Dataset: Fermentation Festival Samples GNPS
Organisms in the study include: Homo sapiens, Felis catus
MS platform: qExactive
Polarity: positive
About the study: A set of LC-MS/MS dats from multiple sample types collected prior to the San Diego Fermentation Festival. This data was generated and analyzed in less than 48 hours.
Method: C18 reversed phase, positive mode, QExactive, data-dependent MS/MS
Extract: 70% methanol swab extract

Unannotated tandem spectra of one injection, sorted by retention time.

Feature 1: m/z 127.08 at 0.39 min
```text
109.1014/1.000
109.0651/0.334
```

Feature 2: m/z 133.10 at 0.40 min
```text
105.0702/1.000
133.1012/0.885
131.0858/0.048
115.0544/0.040
```

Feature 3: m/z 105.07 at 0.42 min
```text
105.0702/1.000
103.0546/0.188
```

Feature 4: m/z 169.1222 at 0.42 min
```text
107.0858/1.000
151.1116/0.412
109.1015/0.200
123.1169/0.172
169.1224/0.099
133.1014/0.048
109.0652/0.042
```

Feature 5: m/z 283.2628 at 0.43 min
```text
199.1013/1.000
223.9033/0.905
126.4716/0.778
```

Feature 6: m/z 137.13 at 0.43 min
```text
137.1324/1.000
109.0651/0.692
109.1017/0.209
119.0492/0.133
119.0856/0.053
```

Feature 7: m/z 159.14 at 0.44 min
```text
159.1376/1.000
103.0753/0.486
131.0857/0.087
117.0701/0.067
141.0542/0.055
```

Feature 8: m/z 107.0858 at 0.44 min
```text
107.0858/1.000
105.0702/0.593
105.0452/0.101
```

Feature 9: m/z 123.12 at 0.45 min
```text
123.1169/1.000
105.0338/0.265
105.0447/0.048
105.0700/0.025
108.0575/0.024
```

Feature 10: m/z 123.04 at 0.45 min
```text
105.0338/1.000
108.0572/0.207
105.0451/0.201
```

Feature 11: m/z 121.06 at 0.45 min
```text
105.0702/1.000
103.0547/0.461
119.0855/0.239
105.0452/0.103
```

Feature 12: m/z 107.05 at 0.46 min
```text
107.0495/1.000
105.0702/0.980
105.0450/0.145
```

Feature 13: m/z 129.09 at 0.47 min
```text
111.0808/1.000
129.0910/0.485
101.0600/0.156
111.0442/0.131
111.1169/0.128
```

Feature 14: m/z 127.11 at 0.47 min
```text
109.1014/1.000
109.0651/0.333
127.1117/0.315
```

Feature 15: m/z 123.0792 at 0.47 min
```text
123.0801/1.000
105.0338/0.643
105.0451/0.102
108.0571/0.084
105.0702/0.064
```

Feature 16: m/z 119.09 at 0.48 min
```text
117.0696/1.000
104.0625/0.179
```

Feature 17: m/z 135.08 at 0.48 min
```text
107.0858/1.000
135.0805/0.255
107.0494/0.203
119.0858/0.105
105.0702/0.091
109.0651/0.047
```

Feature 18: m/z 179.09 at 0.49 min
```text
137.0821/1.000
179.0921/0.131
161.0957/0.076
109.1016/0.049
105.0339/0.047
161.1323/0.046
161.0819/0.042
119.0855/0.041
```

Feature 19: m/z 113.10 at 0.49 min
```text
113.0600/1.000
113.0963/0.852
113.0236/0.208
```

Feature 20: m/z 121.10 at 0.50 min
```text
121.1013/1.000
105.0702/0.418
103.0547/0.189
119.0860/0.085
105.0452/0.038
```

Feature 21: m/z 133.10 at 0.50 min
```text
105.0701/1.000
133.1011/0.914
115.0544/0.109
131.0852/0.042
```

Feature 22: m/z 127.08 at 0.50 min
```text
109.1015/1.000
109.0652/0.351
109.0287/0.041
```

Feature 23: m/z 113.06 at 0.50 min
```text
113.0600/1.000
107.0761/0.026
```

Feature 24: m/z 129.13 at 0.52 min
```text
111.0807/1.000
101.0601/0.288
111.0442/0.262
111.1172/0.183
```

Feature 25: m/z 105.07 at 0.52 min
```text
105.0701/1.000
103.0547/0.160
```

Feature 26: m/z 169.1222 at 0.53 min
```text
107.0858/1.000
151.1116/0.371
109.1015/0.201
123.1169/0.176
169.1222/0.099
133.1008/0.062
109.0652/0.048
```

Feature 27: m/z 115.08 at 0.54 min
```text
108.9588/1.000
109.9591/0.671
```

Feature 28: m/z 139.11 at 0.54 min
```text
116.9723/1.000
115.9704/0.591
113.9639/0.574
111.0443/0.222
115.9640/0.194
131.9742/0.146
121.0286/0.142
139.1115/0.075
111.9687/0.065
121.0647/0.048
124.9774/0.045
121.1010/0.041
```

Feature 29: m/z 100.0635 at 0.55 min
```text
100.0760/1.000
100.1126/0.055
100.0248/0.010
100.0398/0.007
```

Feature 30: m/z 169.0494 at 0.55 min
```text
141.0545/1.000
169.0494/0.761
109.0287/0.280
126.0312/0.176
107.0858/0.141
154.0259/0.068
111.0078/0.057
151.1115/0.056
123.0804/0.053
111.0442/0.052
109.0650/0.049
151.0754/0.045
133.0647/0.045
```

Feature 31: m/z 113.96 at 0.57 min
```text
113.9639/1.000
108.9588/0.021
112.1303/0.014
```

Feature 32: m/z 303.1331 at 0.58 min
```text
285.1229/1.000
195.0915/0.403
303.1335/0.297
207.0918/0.051
```

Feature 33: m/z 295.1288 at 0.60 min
```text
107.0494/1.000
120.0809/0.928
130.0499/0.836
136.0756/0.736
149.0597/0.713
166.0862/0.698
131.0491/0.193
278.1019/0.153
232.0963/0.132
186.0908/0.068
```

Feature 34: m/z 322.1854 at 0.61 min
```text
286.1645/1.000
304.1752/0.455
160.1331/0.291
238.1432/0.203
230.1384/0.200
212.1280/0.147
127.0393/0.050
172.1337/0.047
164.1066/0.045
```

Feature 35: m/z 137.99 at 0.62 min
```text
114.9711/1.000
137.9868/0.671
120.0445/0.048
```

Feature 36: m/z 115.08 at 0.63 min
```text
101.0155/1.000
```

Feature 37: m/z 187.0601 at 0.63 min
```text
155.0337/1.000
127.0390/0.443
123.0805/0.199
141.0545/0.182
143.0702/0.096
151.0752/0.086
119.9754/0.074
163.9406/0.065
169.0496/0.062
109.0287/0.060
141.0902/0.059
118.9676/0.056
116.9521/0.052
187.0598/0.050
169.0858/0.041
```

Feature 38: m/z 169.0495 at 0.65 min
```text
141.0545/1.000
169.0494/0.744
109.0287/0.298
126.0312/0.172
107.0858/0.138
123.0805/0.062
154.0259/0.059
111.0077/0.059
151.1118/0.053
111.0444/0.046
```

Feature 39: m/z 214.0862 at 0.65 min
```text
168.0807/1.000
154.0649/0.450
214.0865/0.258
196.0757/0.132
172.0753/0.080
170.0964/0.060
169.0883/0.057
```

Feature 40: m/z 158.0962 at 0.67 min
```text
158.0963/1.000
125.0025/0.985
106.9922/0.751
143.0727/0.211
111.9686/0.136
102.0916/0.041
```
